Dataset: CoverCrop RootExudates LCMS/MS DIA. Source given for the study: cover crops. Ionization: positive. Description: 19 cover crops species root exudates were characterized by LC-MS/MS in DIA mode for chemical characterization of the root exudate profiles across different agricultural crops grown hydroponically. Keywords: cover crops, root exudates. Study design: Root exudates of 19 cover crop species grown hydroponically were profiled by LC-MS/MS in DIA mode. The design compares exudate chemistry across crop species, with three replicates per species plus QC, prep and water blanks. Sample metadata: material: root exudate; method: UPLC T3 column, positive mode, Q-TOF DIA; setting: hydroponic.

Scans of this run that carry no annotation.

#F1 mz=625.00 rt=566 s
strong (>30%): 401.2880
medium (5-30%): 209.0964 210.1035 297.1852 402.2929 533.3657

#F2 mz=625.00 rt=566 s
strong (>30%): 401.2880 445.3141
medium (5-30%): 133.0865 209.0969 210.1035 211.1110 297.1855 337.1781 402.2914 446.3177 533.3665 577.3925
weak (<5%): 547.3458 621.4186

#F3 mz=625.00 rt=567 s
strong (>30%): 401.2876 445.3139
medium (5-30%): 133.0867 209.0966 210.1038 297.1855 337.1778 402.2910 446.3174 533.3667 547.3459 577.3924 621.4180
weak (<5%): 89.0601 211.1116 264.2327 283.1758 365.1362

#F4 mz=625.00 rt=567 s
strong (>30%): 401.2877 445.3135
medium (5-30%): 89.0600 133.0865 283.1754 297.1855 337.1779 365.1363 402.2912 446.3185 533.3668 547.3459 577.3926
weak (<5%): 621.4184

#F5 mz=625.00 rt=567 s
strong (>30%): 445.3139
medium (5-30%): 133.0863 283.1756 297.1855 337.1779 401.2878 446.3188 577.3927
weak (<5%): 89.0600

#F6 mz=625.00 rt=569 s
strong (>30%): 445.3142
medium (5-30%): 133.0865 297.1859 446.3187 489.3406
weak (<5%): 490.3440 621.4194

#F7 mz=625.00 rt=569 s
strong (>30%): 445.3141 489.3402
medium (5-30%): 89.0600 133.0865 211.1122 227.1073 283.1754 297.1858 337.1775 357.1473 446.3171 490.3438 621.4186
weak (<5%): 177.1124 327.2018 591.3715

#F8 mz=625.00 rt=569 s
strong (>30%): 445.3142 489.3404
medium (5-30%): 89.0601 133.0865 177.1127 211.1122 227.1073 283.1752 297.1857 327.2024 337.1778 357.1477 446.3176 467.3589 490.3452 618.3949 621.4186 622.4229

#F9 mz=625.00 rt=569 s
strong (>30%): 489.3403
medium (5-30%): 89.0601 133.0866 227.1073 297.1859 327.2021 337.1778 357.1478 445.3144 446.3171 490.3439 621.4183
weak (<5%): 177.1128 211.1124 228.1108 467.3595 505.3141 618.3952

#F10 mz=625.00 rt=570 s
strong (>30%): 489.3405
medium (5-30%): 89.0601 133.0863 227.1072 297.1855 327.2015 445.3140 490.3442 621.4177
weak (<5%): 228.1107 337.1778 357.1476 467.3585

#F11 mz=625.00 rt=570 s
strong (>30%): 489.3407
medium (5-30%): 133.0864 227.1073 297.1857 327.2021 445.3146 490.3442
weak (<5%): 533.3668

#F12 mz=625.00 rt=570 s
strong (>30%): 489.3406
medium (5-30%): 133.0865 227.1073 297.1860 490.3439 533.3666
weak (<5%): 228.1110 327.2019

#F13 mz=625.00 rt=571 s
strong (>30%): 489.3396
medium (5-30%): 133.0864 227.1073 297.1858 490.3445 533.3666 534.3700
weak (<5%): 89.0600 228.1110 327.2020 337.1781

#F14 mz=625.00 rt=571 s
strong (>30%): 489.3403 533.3661
medium (5-30%): 89.0601 133.0863 227.1072 297.1856 337.1779 490.3447 534.3723
weak (<5%): 177.1125 228.1109 327.2022

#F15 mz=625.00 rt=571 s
strong (>30%): 489.3405 533.3663
medium (5-30%): 89.0601 133.0865 177.1125 227.1073 297.1858 337.1782 371.2282 490.3436 511.3850 534.3703 549.3403
weak (<5%): 211.1120 228.1105 327.2020 357.1477

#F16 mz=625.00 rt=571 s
strong (>30%): 533.3666
medium (5-30%): 89.0600 133.0864 177.1125 227.1072 297.1855 371.2281 489.3401 490.3430 511.3848 534.3702 549.3399

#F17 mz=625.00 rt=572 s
strong (>30%): 533.3659
medium (5-30%): 133.0863 371.2281 534.3693 577.3926
weak (<5%): 89.0601 297.1853 489.3401 511.3848

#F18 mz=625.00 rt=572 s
strong (>30%): 533.3663
medium (5-30%): 133.0863 211.1122 534.3693 577.3925 578.3956
weak (<5%): 89.0600 177.1125 297.1855 371.2278 511.3848

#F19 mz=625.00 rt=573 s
strong (>30%): 533.3669 577.3915
medium (5-30%): 89.0601 133.0863 177.1125 211.1123 297.1854 534.3696 578.3951
weak (<5%): 371.2279 511.3847

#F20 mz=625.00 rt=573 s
strong (>30%): 533.3660 577.3924
medium (5-30%): 89.0599 133.0861 177.1124 211.1121 297.1852 415.2540 534.3707 555.4107 572.4375 578.3964 593.3668
weak (<5%): 371.2278 511.3845 579.4018 621.4193

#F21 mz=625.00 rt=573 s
strong (>30%): 533.3657 577.3922
medium (5-30%): 89.0599 133.0861 177.1124 211.1119 297.1852 415.2533 534.3689 555.4102 572.4366 578.3958 593.3655 621.4175
weak (<5%): 579.4024

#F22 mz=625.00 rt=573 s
strong (>30%): 577.3923
medium (5-30%): 89.0599 133.0860 177.1122 211.1120 533.3657 555.4105 572.4371 578.3956 593.3658 621.4179
weak (<5%): 297.1850 415.2534 579.3994

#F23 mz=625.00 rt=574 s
strong (>30%): 577.3918
medium (5-30%): 89.0600 133.0862 533.3661 555.4106 572.4374 578.3954 593.3664 621.4185 622.4218
weak (<5%): 177.1122 211.1121 297.1855 415.2537 579.3999

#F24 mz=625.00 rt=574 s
strong (>30%): 577.3921 621.4185
medium (5-30%): 89.0600 133.0863 177.1125 555.4104 572.4370 578.3960 622.4221
weak (<5%): 297.1852 415.2529 533.3661 579.4006 593.3658 616.4634

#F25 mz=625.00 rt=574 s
strong (>30%): 577.3918 621.4189
medium (5-30%): 89.0601 133.0863 177.1125 297.1857 578.3953 616.4638 622.4214
weak (<5%): 405.2616 415.2531 555.4110 572.4379 579.3959 593.3669 599.4370

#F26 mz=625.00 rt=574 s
strong (>30%): 577.3923 621.4192
medium (5-30%): 89.0601 133.0861 177.1123 297.1853 311.2946 405.2611 578.3953 599.4365 616.4631 622.4221
weak (<5%): 459.2801 555.4108 617.4667 623.4278

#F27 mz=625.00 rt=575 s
strong (>30%): 621.4186
medium (5-30%): 89.0597 133.0861 177.1123 297.1852 311.2946 405.2614 577.3923 578.3950 599.4370 616.4636 622.4219 623.4236
weak (<5%): 459.2803

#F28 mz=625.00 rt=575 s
strong (>30%): 621.4177
medium (5-30%): 89.0599 133.0861 177.1121 311.2943 577.3917 599.4365 616.4630 622.4221 623.4280
weak (<5%): 297.1851

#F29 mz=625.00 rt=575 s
strong (>30%): 621.4188
medium (5-30%): 89.0599 133.0863 177.1124 311.2947 577.3925 599.4368 616.4635 622.4209 623.4244
weak (<5%): 297.1854

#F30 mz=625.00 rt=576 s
strong (>30%): 621.4186
medium (5-30%): 89.0598 133.0860 177.1122 297.1850 311.2943 599.4363 616.4630 622.4222
weak (<5%): 577.3917 623.4231

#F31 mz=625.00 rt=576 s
strong (>30%): 621.4183 622.4219
medium (5-30%): 89.0599 133.0861 177.1122 211.1026 221.1380 297.1852 299.2007 311.2946 427.2094 503.3057 599.4363 616.4631 623.4240
weak (<5%): 337.1774 459.2804 577.3919

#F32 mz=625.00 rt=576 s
strong (>30%): 133.0861 621.4182 622.4220
medium (5-30%): 89.0599 177.1123 211.1037 221.1379 265.1638 297.1852 299.2003 311.2945 421.2325 427.2089 449.2874 503.3060 599.4367 616.4632 623.4233

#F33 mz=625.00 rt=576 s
strong (>30%): 89.0598 133.0861 177.1123 297.1851 427.2089 449.2875 621.4181 622.4213
medium (5-30%): 141.1642 211.1046 221.1379 265.1635 299.2003 311.2943 337.1775 421.2328 503.3065 616.4634

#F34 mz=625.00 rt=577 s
strong (>30%): 89.0602 133.0863 177.1123 297.1858 421.2330 427.2094 449.2875 621.4185
medium (5-30%): 141.1644 211.1065 221.1382 265.1637 283.1705 299.2000 337.1772 450.2911 503.3065 622.4215

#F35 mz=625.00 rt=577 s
strong (>30%): 89.0601 133.0862 177.1124 297.1854 421.2329 427.2092 449.2874 621.4177
medium (5-30%): 211.1079 221.1380 265.1629 273.2427 283.1705 285.1852 337.1775 450.2906 503.3064 547.3321

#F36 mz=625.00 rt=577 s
strong (>30%): 89.0600 133.0863 177.1125 285.1854 297.1854 421.2330 427.2094 449.2873
medium (5-30%): 141.1639 211.1105 221.1380 265.1629 273.2430 283.1704 337.1773 450.2909 547.3329 621.4182

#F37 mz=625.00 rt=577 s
strong (>30%): 89.0600 133.0862 177.1124 283.1697 285.1849 297.1852 421.2327 427.2090 449.2871
medium (5-30%): 141.1637 211.1109 221.1379 265.1620 273.2426 286.1888 337.1775 450.2902 547.3325

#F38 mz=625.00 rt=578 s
strong (>30%): 133.0863 285.1852 297.1855 449.2875
medium (5-30%): 89.0600 177.1124 211.1118 221.1380 265.1621 283.1701 286.1889 337.1775 421.2326 427.2091 450.2907 493.3135 547.3323 613.3403

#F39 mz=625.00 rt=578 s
strong (>30%): 133.0863 285.1855
medium (5-30%): 89.0599 177.1123 197.0966 211.1116 221.1380 265.1622 267.1752 283.1697 286.1889 297.1853 337.1775 421.2329 427.2093 449.2877 493.3136 613.3403

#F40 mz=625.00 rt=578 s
strong (>30%): 285.1855
medium (5-30%): 89.0600 133.0861 177.1124 211.1120 221.1376 265.1628 267.1749 283.1699 286.1890 297.1853 337.1773 410.2563 427.2096 449.2874 493.3138 494.3167 613.3400

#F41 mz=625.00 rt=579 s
strong (>30%): 285.1851 493.3137
medium (5-30%): 89.0599 133.0861 177.1123 197.0962 221.1376 265.1634 267.1748 283.1697 286.1882 297.1852 337.1776 360.3626 410.2555 427.2093 494.3168 613.3405

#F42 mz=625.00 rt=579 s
strong (>30%): 285.1851 493.3133
medium (5-30%): 89.0598 133.0860 177.1123 221.1375 267.1749 283.1697 286.1877 297.1853 360.3627 410.2559 427.2094 494.3170
weak (<5%): 197.0961 337.1776 432.2692 525.2887

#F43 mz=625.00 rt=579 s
strong (>30%): 285.1855 493.3135
medium (5-30%): 89.0600 133.0863 177.1124 221.1375 267.1752 283.1700 286.1889 297.1853 337.1775 360.3629 410.2560 427.2093 432.2691 494.3172 525.2883 569.3141

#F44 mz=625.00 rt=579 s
strong (>30%): 133.0861 285.1853 493.3133
medium (5-30%): 89.0600 177.1123 221.1376 286.1888 297.1853 360.3625 410.2562 427.2089 432.2690 432.7705 454.2820 494.3167 525.2878 537.3396 569.3139

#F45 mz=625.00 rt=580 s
strong (>30%): 133.0860 285.1850 297.1850 427.2087 432.2685 493.3129 537.3392
medium (5-30%): 89.0597 177.1122 221.1372 286.1887 410.2558 432.7702 454.2815 494.3164 525.2874 538.3424 569.3135

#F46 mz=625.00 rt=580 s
strong (>30%): 89.0600 133.0863 177.1124 285.1853 297.1855 427.2097 432.2691 454.2822 493.3139 537.3399
medium (5-30%): 410.2563 432.7707 454.7843 494.3176 525.2888 538.3436 569.3152 613.3405

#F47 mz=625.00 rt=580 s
strong (>30%): 133.0861 297.1853 432.2689 454.2821 493.3135 537.3395
medium (5-30%): 89.0600 177.1124 221.1378 285.1851 427.2093 432.7706 454.7837 476.2951 525.2882 538.3430 569.3141 613.3403

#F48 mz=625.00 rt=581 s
strong (>30%): 133.0862 454.2820 537.3397
medium (5-30%): 89.0599 177.1125 285.1850 297.1851 432.2687 432.7698 454.7839 476.2951 476.7968 493.3140 525.2878 538.3434 569.3146 581.3658 613.3402

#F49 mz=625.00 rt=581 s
strong (>30%): 133.0862 454.2822 476.2954 537.3398
medium (5-30%): 89.0600 177.1125 297.1854 432.2690 432.7704 454.7841 476.7971 498.3085 515.3583 525.2885 538.3435 569.3143 581.3663 613.3406

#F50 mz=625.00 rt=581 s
strong (>30%): 133.0861 454.2817 476.2949 537.3395 581.3658
medium (5-30%): 89.0599 177.1122 297.1852 432.2692 454.7834 476.7975 498.3081 498.8104 525.2880 538.3431 569.3147 582.3694 613.3402

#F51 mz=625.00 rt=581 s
strong (>30%): 133.0862 297.1852 454.2817 476.2949 476.7973 498.3079 537.3396 581.3657 582.3693
medium (5-30%): 89.0600 177.1122 383.2040 454.7841 498.8101 520.3209 538.3430 569.3145 613.3405

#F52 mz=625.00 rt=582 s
strong (>30%): 133.0862 383.2040 476.2951 476.7973 498.3082 537.3397 581.3657 582.3694
medium (5-30%): 89.0598 177.1124 297.1850 312.3629 454.2821 498.8100 520.3213 520.8226 569.3141 613.3403

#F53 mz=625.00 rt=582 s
strong (>30%): 133.0862 383.2042 476.2952 498.3084 520.3214 581.3660 582.3693
medium (5-30%): 89.0599 177.1124 297.1853 312.3627 384.2090 476.7973 498.8104 520.8232 537.3401 569.3144 613.3406

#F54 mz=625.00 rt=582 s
strong (>30%): 89.0600 133.0863 383.2051 476.2970 498.3098 520.3229 581.3676
medium (5-30%): 177.1126 297.1860 312.3632 327.1425 384.2093 476.7988 498.8121 520.8248 542.3357 582.3710 613.3424

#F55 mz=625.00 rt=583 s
strong (>30%): 133.0862 383.2040 498.3080 520.3212 581.3657
medium (5-30%): 89.0599 177.1123 297.1848 312.3627 327.1416 384.2111 476.2952 498.8100 520.8229 542.3341 542.8359 582.3690 613.3398

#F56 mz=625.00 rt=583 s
strong (>30%): 383.2046
medium (5-30%): 89.0599 133.0862 177.1124 297.1850 327.1415 384.2080 498.3083 498.8103 520.3214 520.8231 542.3341 542.8360 564.3478 581.3658 582.3698 620.4364
weak (<5%): 613.3406

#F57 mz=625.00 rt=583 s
strong (>30%): 383.2039
medium (5-30%): 89.0599 133.0860 177.1123 327.1416 384.2086 498.3081 520.3215 520.8230 542.3342 542.8359 564.3475 581.3657
weak (<5%): 620.4366

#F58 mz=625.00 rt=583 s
strong (>30%): 383.2041
medium (5-30%): 133.0863 327.1417 384.2076 520.3216 542.3347
weak (<5%): 542.8360 564.3474

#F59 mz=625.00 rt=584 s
strong (>30%): 383.2040
medium (5-30%): 327.1412 384.2075
weak (<5%): 133.0860 542.3340 564.3472

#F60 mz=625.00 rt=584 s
strong (>30%): 383.2043
medium (5-30%): 327.1415 384.2074
weak (<5%): 133.0861

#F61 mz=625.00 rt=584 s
strong (>30%): 383.2040
medium (5-30%): 327.1416 384.2072

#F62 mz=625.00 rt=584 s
strong (>30%): 383.2042
medium (5-30%): 327.1415 384.2078

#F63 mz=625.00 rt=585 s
strong (>30%): 383.2042
medium (5-30%): 327.1416 384.2072
weak (<5%): 133.0861 228.2328 586.3604

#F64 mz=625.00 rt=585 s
strong (>30%): 383.2038
medium (5-30%): 133.0861 228.2326 327.1414 384.2068 586.3607 608.3735

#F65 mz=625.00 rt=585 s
strong (>30%): 383.2037
medium (5-30%): 133.0862 228.2330 384.2074 586.3606 608.3740 608.8758
weak (<5%): 177.1124 327.1422 586.8627

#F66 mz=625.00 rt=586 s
strong (>30%): 228.2330 383.2050 608.3740
medium (5-30%): 89.0600 133.0863 166.0901 177.1124 221.1384 229.2360 277.2173 327.1423 384.2077 564.3481 586.3609 586.8627 608.8757 609.3771
weak (<5%): 144.0770

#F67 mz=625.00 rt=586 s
strong (>30%): 133.0863 228.2327 383.2042 608.3746
medium (5-30%): 89.0600 144.0769 166.0898 177.1124 188.1030 210.1161 221.1382 229.2359 277.2171 384.2081 586.3607 586.8622 608.8760 609.3776

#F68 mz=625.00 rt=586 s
strong (>30%): 89.0601 133.0863 177.1125 228.2328 383.2044 608.3741
medium (5-30%): 144.0770 166.0897 188.1033 210.1161 211.1134 221.1382 229.2360 265.1633 277.2174 384.2078 586.3607 608.8755

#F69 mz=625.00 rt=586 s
strong (>30%): 89.0602 133.0863 177.1124 228.2329 283.1703 383.2047 608.3734
medium (5-30%): 144.0770 166.0894 188.1036 210.1160 211.1130 221.1381 265.1624 277.2177 608.8750

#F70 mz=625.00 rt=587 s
strong (>30%): 89.0600 133.0862 177.1123 221.1375 228.2326 265.1611 283.1697
medium (5-30%): 144.0770 166.0891 188.1032 210.1154 211.1123 227.1067 277.2167 383.2039 399.1784 434.2548 608.3727

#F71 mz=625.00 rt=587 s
strong (>30%): 89.0601 133.0865 177.1125 265.1608 283.1698
medium (5-30%): 144.0773 166.0885 189.0910 211.1123 221.1375 227.1071 228.2325 232.1277 277.2172 284.1732 383.2051 399.1793 434.2558

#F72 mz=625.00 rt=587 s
strong (>30%): 133.0862 265.1599 283.1696
medium (5-30%): 89.0596 165.0707 171.0807 177.1122 189.0902 211.1121 214.0991 221.1365 227.1070 284.1729 383.2050 399.1791 434.2568 456.2691 515.2619

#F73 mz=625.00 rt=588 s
strong (>30%): 133.0864 283.1698
medium (5-30%): 89.0598 165.0703 171.0810 177.1123 189.0904 211.1123 214.0989 221.1365 227.1073 265.1600 284.1736 399.1788 434.2567 456.2695 456.7716 515.2620

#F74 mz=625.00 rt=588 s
strong (>30%): 265.1599 283.1696
medium (5-30%): 89.0599 133.0863 165.0707 171.0809 177.1124 189.0900 211.1122 214.0988 221.1363 227.1067 284.1731 434.2554 456.2695 456.7713 478.2823 515.2615
